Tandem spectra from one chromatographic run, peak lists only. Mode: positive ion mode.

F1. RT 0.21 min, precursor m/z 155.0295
    81.0471,11
    82.0552,14
    83.0629,31
    93.0476,27
    95.0631,7
    110.0730,100
    111.0736,3
    136.9305,5

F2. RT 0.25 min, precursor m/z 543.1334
    201.9339,30
    203.9333,4
    363.9889,9
    365.1059,100
    366.1120,9
    541.1793,4
    543.1322,50

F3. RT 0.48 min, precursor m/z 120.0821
    65.0421,4
    77.0404,5
    91.0568,38
    95.0508,9
    96.0460,4
    102.0490,9
    103.0561,100
    104.0585,14
    105.0463,20
    106.0512,3
    117.0578,3
    118.0678,11
    120.0823,21

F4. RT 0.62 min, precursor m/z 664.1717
    177.0327,14
    231.0445,8
    259.1134,9
    261.1271,7
    293.1000,26
    437.1527,64
    438.1552,15
    439.1499,6
    491.1617,8
    503.1652,6
    535.1268,11
    548.1868,6
    566.1953,100
    567.1964,26
    568.1935,13
    589.1404,6
    622.0287,19
    664.1717,30

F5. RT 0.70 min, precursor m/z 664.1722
    177.0336,12
    184.0977,4
    231.0437,7
    259.1122,7
    261.1277,7
    293.0996,21
    437.1530,66
    438.1578,16
    439.1522,7
    491.1623,7
    503.1652,4
    535.1286,11
    548.1845,7
    566.1948,100
    567.1981,28
    568.1940,11
    589.1392,5
    664.1723,27

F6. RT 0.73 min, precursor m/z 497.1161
    130.0499,6
    136.0629,100
    137.0645,7
    142.0879,3
    159.0592,4
    175.0547,3
    177.0344,17
    184.0961,5
    231.0429,4
    261.1275,10
    288.0640,3
    293.0984,10
    335.0843,5
    348.0703,18
    428.0364,8
    437.1515,16
    439.1551,3

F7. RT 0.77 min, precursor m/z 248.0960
    79.0562,18
    81.0353,5
    83.0527,19
    95.0520,7
    107.0510,100
    111.0438,11
    125.0594,6
    135.0442,25
    136.0579,5
    143.0152,4
    153.0552,13

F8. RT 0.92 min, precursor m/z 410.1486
    107.0489,4
    144.0831,6
    146.0602,25
    147.0627,3
    153.0553,7
    159.0907,5
    171.0631,4
    176.0746,3
    188.0714,100
    189.0745,7
    205.0984,19
    231.0708,9
    392.1409,5

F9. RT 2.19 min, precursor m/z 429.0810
    84.0461,5
    88.0221,16
    130.0513,100
    131.0524,5
    172.0612,18
    174.0208,7
    191.0484,26
    201.0551,5
    212.0544,6
    259.0712,11
    261.0349,14
    267.0388,7
    307.0792,7
    327.0428,9
    338.0967,7
    344.0719,6
    345.0572,8
    375.0660,23

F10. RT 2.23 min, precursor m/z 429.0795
    88.0234,10
    130.0512,100
    131.0564,10
    172.0599,13
    174.0230,6
    191.0500,38
    194.0441,11
    199.0423,7
    201.0568,5
    212.0545,6
    259.0756,12
    261.0353,20
    267.0437,9
    307.0785,7
    327.0436,9
    372.0752,6
    375.0656,19
    390.0779,8

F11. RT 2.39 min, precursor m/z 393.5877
    97.0297,4
    136.0628,100
    137.0651,8
    148.0645,3
    172.0885,5
    178.0740,6
    198.0715,4
    210.1055,3
    216.0771,6
    232.0834,7
    243.0892,16
    297.0987,3
    341.1265,12
    359.1357,8

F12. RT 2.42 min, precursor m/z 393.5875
    110.0705,4
    136.0634,100
    137.0626,7
    148.0628,3
    172.0892,9
    178.0719,8
    198.1011,3
    214.0732,4
    214.0978,3
    216.0272,4
    216.0784,7
    232.0816,8
    243.0885,28
    334.0966,3
    341.1251,11
    359.1350,8

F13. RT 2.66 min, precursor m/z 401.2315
    84.0461,7
    84.0834,17
    86.0982,12
    102.0579,12
    114.0568,7
    129.1032,100
    130.1079,6
    133.0598,6
    141.1042,5
    155.0833,6
    181.0593,6
    201.1246,19
    217.0813,6
    230.1520,15
    242.1866,6
    245.0787,11
    261.1572,12
    343.2369,5

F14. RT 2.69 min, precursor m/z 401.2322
    84.0481,6
    84.0829,35
    85.0874,6
    86.0993,20
    102.0572,19
    110.0718,6
    120.0844,12
    129.1029,100
    130.1065,8
    133.0610,10
    151.0894,5
    155.0832,6
    181.0614,7
    199.0751,9
    201.1256,10
    230.1490,7
    245.0783,6
    261.1568,10

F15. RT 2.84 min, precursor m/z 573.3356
    86.0984,2
    112.0880,3
    114.0562,2
    115.0883,5
    185.0935,9
    186.1241,4
    211.1203,30
    212.1230,2
    225.1720,4
    233.1513,5
    313.1970,4
    324.1680,6
    341.1943,13
    342.1954,4
    372.2248,4
    426.2845,2
    555.3234,3
    573.3358,100

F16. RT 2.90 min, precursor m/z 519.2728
    72.0834,18
    114.0926,51
    129.1051,14
    136.0764,43
    142.0861,31
    159.1147,12
    175.1204,22
    257.1148,13
    276.1691,10
    303.1474,14
    391.2188,47
    391.7219,23
    398.2139,10
    415.2381,10
    510.2657,9
    516.3159,26
    517.3207,15
    519.2717,100

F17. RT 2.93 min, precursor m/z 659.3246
    70.0675,4
    129.1022,5
    133.0630,4
    136.0767,6
    169.0988,3
    199.0718,4
    213.0881,10
    230.1141,100
    231.1184,12
    256.0933,4
    259.1035,7
    301.1521,5
    330.1454,4
    388.1470,8
    398.2025,7
    459.1825,12
    460.1891,3
    630.3586,4

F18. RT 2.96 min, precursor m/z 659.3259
    70.0686,6
    84.0836,4
    129.1012,9
    130.0518,4
    133.0618,8
    136.0765,8
    169.0994,9
    199.0738,5
    213.0865,14
    230.1145,100
    231.1187,12
    256.0932,8
    259.1016,8
    352.1273,4
    388.1412,5
    398.2033,9
    459.1878,13
    630.3575,7

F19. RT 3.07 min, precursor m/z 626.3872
    84.0831,5
    129.1034,75
    169.1337,32
    186.1246,87
    187.1273,7
    197.1293,33
    231.1710,6
    281.1618,12
    299.1718,18
    328.2240,49
    329.2281,9
    396.2253,14
    495.2920,9
    541.0083,11
    622.0300,5
    623.0317,100
    624.0344,24
    626.3870,56

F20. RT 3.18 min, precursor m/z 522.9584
    70.0683,14
    84.0463,8
    84.0829,8
    86.0994,10
    102.0579,13
    120.0821,100
    129.1020,9
    146.0634,7
    150.0586,17
    174.0603,8
    181.0980,36
    199.1081,25
    209.0934,39
    217.1335,24
    227.1022,13
    245.1349,15
    297.1288,45
    394.1831,14

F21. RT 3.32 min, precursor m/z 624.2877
    477.9900,4
    540.0065,10
    558.0161,4
    622.0291,100

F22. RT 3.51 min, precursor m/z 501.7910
    86.0985,18
    110.0707,7
    112.0841,8
    120.0807,17
    129.1039,19
    141.1024,7
    169.0999,14
    183.1131,17
    200.1411,11
    211.1090,14
    228.1345,34
    229.1342,8
    243.0882,100
    244.0917,15
    256.1314,9
    335.0693,9
    337.1884,8
    338.6978,7

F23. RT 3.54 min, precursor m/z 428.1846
    120.0809,8
    129.1030,7
    131.0854,6
    281.1225,9
    389.2543,5
    410.1725,21
    428.1835,100

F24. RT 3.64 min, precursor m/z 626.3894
    212.1031,6
    297.1940,8
    325.1885,7
    410.2769,3
    438.2709,4
    541.0095,11
    559.0234,4
    622.0249,3
    623.0316,100
    624.0339,24
    626.3897,4

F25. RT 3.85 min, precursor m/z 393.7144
    70.0698,10
    84.0837,9
    120.0816,100
    121.0830,11
    127.0863,4
    129.1030,39
    171.1129,8
    181.0987,10
    221.1304,23
    247.9260,4
    276.1698,9
    277.1546,8
    294.1823,13

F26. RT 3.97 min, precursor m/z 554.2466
    211.1451,2
    494.2151,1
    500.2133,2
    501.2224,1
    518.2274,9
    519.2297,3
    536.2355,27
    537.2372,7
    538.2343,2
    554.2468,100

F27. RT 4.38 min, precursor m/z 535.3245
    126.0225,26
    148.0048,51
    208.0667,11
    227.1447,16
    319.2395,21
    337.2555,50
    338.2560,20
    413.2702,10
    462.2681,100
    463.2723,39
    464.2769,9
    480.2787,49
    481.2752,12
    484.2462,32
    485.2573,8
    502.2559,17
    520.2409,48
    521.2704,9

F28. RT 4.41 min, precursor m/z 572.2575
    89.0625,10
    133.0860,13
    319.2423,7
    337.2578,20
    462.2667,58
    480.2728,8
    515.1876,6
    516.1860,100
    517.1908,42
    518.1870,9
    534.1990,45
    535.1965,20
    552.2089,19
    553.2234,5
    554.2464,30
    570.2200,48
    572.2543,37

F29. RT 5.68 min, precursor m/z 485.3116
    483.2977,16
    485.3099,100

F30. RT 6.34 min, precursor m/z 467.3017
    135.1156,4
    465.2836,23
    467.2992,100

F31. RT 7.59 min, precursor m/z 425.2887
    149.0114,6
    339.2185,6
    355.2189,12
    357.2308,10
    365.1942,9
    425.2888,100

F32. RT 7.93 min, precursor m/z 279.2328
    97.1033,5
    124.0535,13
    137.0623,10
    138.0637,7
    149.0237,6
    279.2325,100

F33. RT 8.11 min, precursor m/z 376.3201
    335.1642,16
    337.2059,23
    376.3184,100

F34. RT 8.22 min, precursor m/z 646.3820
    161.0605,24
    175.1122,9
    177.0930,5
    205.0864,4
    217.1235,99
    218.1270,14
    261.1496,56
    262.1530,10
    325.2174,100
    326.2208,24
    367.2278,6

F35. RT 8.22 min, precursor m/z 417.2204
    325.2172,100
    326.2214,21
    327.2273,4

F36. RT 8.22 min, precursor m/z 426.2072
    299.0635,4
    325.2161,100
    326.2210,21
    338.0953,18
    339.0786,4
    340.0959,4
    341.0837,4
    342.0915,5
    358.0747,7
    395.1606,8

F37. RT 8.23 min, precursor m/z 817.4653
    217.1234,6
    325.2170,24
    326.2207,10
    327.2274,3
    407.2174,4
    817.4644,100

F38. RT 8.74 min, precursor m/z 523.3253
    159.0682,3
    181.0515,2
    265.2530,3
    365.2696,12
    366.2710,3
    381.3015,18
    382.3026,5
    403.2828,9
    404.2845,3
    463.3029,73
    464.3076,24
    523.3243,100

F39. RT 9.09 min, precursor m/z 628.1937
    223.0646,46
    224.0630,8
    225.0460,24
    281.0502,11
    285.0099,38
    286.0127,8
    299.0627,48
    300.0616,11
    341.0174,9
    355.0719,100
    356.0731,36
    357.0689,15
    359.0312,23
    360.0295,9
    361.0248,9
    371.0993,17
    372.1039,8
    625.0345,9

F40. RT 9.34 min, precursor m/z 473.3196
    249.0691,26
    305.1305,51
    306.1321,12
    361.1933,100
    362.1958,25
    363.2083,5
    417.2551,23
    418.2604,7

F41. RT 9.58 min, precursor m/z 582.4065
    558.0193,11
    582.4056,100

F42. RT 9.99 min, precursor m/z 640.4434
    640.4437,100

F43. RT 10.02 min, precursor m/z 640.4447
    639.4237,3
    640.4461,100

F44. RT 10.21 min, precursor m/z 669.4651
    669.4677,100

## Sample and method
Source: Mus musculus
Acquired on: impact
Method: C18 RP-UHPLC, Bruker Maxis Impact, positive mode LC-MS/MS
